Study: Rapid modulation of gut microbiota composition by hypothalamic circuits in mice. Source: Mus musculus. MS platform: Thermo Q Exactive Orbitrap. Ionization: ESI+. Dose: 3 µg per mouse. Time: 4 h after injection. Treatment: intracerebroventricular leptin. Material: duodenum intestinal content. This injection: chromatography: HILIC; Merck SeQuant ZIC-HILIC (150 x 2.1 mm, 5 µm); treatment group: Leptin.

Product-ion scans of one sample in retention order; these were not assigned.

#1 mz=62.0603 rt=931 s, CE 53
mz,intensity
50.524,7
62.060,100

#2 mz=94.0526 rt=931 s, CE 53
mz,intensity
52.019,100

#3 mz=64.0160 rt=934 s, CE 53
mz,intensity
58.971,51
62.162,56
64.018,100

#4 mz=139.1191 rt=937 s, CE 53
mz,intensity
92.110,100
128.878,13

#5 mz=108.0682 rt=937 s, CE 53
mz,intensity
63.000,100
92.003,88

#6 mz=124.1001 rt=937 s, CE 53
mz,intensity
59.068,24
77.091,100
92.001,16
96.942,14

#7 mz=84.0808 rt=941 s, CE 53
mz,intensity
56.050,36
84.081,100

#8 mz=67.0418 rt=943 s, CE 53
mz,intensity
66.034,70
67.029,100

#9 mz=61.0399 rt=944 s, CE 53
mz,intensity
52.328,10
54.336,11
61.040,100

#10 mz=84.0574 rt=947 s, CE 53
mz,intensity
56.050,100
84.056,56

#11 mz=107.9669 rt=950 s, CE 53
mz,intensity
55.894,53
63.000,100

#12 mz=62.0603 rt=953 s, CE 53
mz,intensity
62.060,100

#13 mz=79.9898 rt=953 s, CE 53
mz,intensity
51.079,82
51.931,75
53.022,100
59.561,80
63.172,69
66.381,71
70.480,74

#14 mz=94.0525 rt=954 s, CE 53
mz,intensity
51.017,61
51.056,56
52.019,100
53.026,74
91.999,70
94.052,98

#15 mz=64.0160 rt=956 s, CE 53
mz,intensity
50.572,36
50.821,41
51.596,45
51.860,39
52.175,44
53.943,47
54.709,37
55.344,38
56.009,35
56.270,37
57.584,44
58.136,41
58.139,41
59.792,40
60.580,43
62.318,47
62.365,38
64.019,100

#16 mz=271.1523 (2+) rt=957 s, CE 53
mz,intensity
60.579,5
70.065,100
84.081,20
85.080,5
86.708,5
116.295,5
119.850,6
129.102,6
157.901,5
173.055,6
199.108,9
207.944,5
271.153,14
321.156,7

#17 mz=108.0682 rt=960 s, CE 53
mz,intensity
51.057,33
63.000,100
92.001,79

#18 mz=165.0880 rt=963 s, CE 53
mz,intensity
60.057,14
77.091,5
87.052,7
88.060,13
89.068,29
100.056,16
102.072,6
118.079,100
165.089,15

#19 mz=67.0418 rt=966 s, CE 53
mz,intensity
64.523,100

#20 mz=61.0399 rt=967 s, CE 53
mz,intensity
61.029,23
61.040,100
61.084,98

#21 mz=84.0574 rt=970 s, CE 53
mz,intensity
56.050,100
57.907,30
63.980,27
73.093,33

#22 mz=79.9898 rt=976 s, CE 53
mz,intensity
51.912,89
62.847,100

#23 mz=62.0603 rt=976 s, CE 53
mz,intensity
52.133,8
62.060,100

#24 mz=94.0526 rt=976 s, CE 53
mz,intensity
52.019,100
53.990,39
92.003,82

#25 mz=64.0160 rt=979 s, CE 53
mz,intensity
50.137,39
57.399,43
59.538,51
64.018,100

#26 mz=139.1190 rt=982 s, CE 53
mz,intensity
51.039,11
83.003,12
92.110,100
121.040,26

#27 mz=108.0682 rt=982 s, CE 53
mz,intensity
63.000,100
92.005,74
92.857,44

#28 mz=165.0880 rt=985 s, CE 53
mz,intensity
60.057,14
77.091,5
87.052,6
88.060,13
89.068,27
100.056,16
102.071,7
118.079,100
165.088,17

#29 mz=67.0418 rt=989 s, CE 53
mz,intensity
59.396,100

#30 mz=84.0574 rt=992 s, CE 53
mz,intensity
56.050,100
64.896,50

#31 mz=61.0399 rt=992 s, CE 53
mz,intensity
55.131,9
61.040,100

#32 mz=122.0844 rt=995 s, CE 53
mz,intensity
59.068,25
60.091,6
77.091,100
80.049,7

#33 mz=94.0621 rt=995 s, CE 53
mz,intensity
52.019,87
53.026,72
64.241,66
75.777,63
94.065,100

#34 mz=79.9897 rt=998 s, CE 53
mz,intensity
71.235,77
74.616,100

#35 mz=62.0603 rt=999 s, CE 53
mz,intensity
55.839,7
60.213,8
62.060,100

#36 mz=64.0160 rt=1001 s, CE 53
mz,intensity
64.018,100

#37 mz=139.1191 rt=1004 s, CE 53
mz,intensity
74.087,14
81.045,13
85.911,9
92.110,100
121.040,10
122.069,10

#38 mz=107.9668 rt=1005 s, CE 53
mz,intensity
57.139,28
58.221,24
63.000,100
92.001,46

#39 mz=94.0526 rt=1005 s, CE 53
mz,intensity
52.019,100
53.026,96
55.053,70
63.093,70

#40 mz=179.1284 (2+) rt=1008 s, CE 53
mz,intensity
54.537,12
55.467,14
56.050,16
58.470,15
59.674,15
67.054,19
67.663,14
70.065,48
71.501,16
83.147,16
84.081,55
88.463,15
92.001,27
108.024,13
109.357,18
112.872,17
118.090,17
118.919,16
119.787,18
120.666,15
121.065,100
134.387,16
179.130,26
182.327,17
196.791,18
200.866,17

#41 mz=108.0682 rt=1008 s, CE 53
mz,intensity
60.138,37
63.000,100
70.574,41
89.008,37

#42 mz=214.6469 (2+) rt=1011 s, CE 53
mz,intensity
50.419,9
58.065,24
67.054,30
70.065,100
75.528,11
84.081,94
90.055,22
92.002,40
96.081,28
123.292,14
141.101,14
149.929,13
149.941,16
150.081,14
152.071,31
163.937,14
214.647,85
228.171,24
228.744,13
236.073,13
294.217,36
357.250,21
378.002,13

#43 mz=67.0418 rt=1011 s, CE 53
mz,intensity
52.647,100
53.326,90

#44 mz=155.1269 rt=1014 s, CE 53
mz,intensity
60.057,12
72.071,5
90.095,100
114.066,96
137.104,21
155.127,4

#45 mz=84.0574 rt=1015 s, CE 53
mz,intensity
55.055,19
56.050,100
62.011,18

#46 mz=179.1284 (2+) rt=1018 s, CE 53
mz,intensity
56.050,11
57.472,12
58.065,20
59.073,18
60.081,22
61.630,10
62.241,13
67.054,28
67.251,12
70.026,10
70.065,84
70.972,12
84.081,100
92.001,18
92.078,17
92.110,13
96.081,33
97.089,21
113.964,13
121.065,20
147.612,13
179.128,30
183.150,12
196.741,14
228.171,33
229.155,39
283.459,14

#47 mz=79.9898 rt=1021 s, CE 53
mz,intensity
52.036,100
56.501,88
60.030,83
61.167,77
64.465,85
67.325,86
73.813,95
76.976,91

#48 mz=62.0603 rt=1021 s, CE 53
mz,intensity
62.060,100

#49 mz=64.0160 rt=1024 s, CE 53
mz,intensity
59.930,41
61.733,63
64.018,100

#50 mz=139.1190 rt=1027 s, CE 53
mz,intensity
92.110,100
113.128,11
119.911,13
121.040,16

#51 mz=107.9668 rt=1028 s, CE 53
mz,intensity
63.000,73
70.922,36
91.999,43
92.004,100
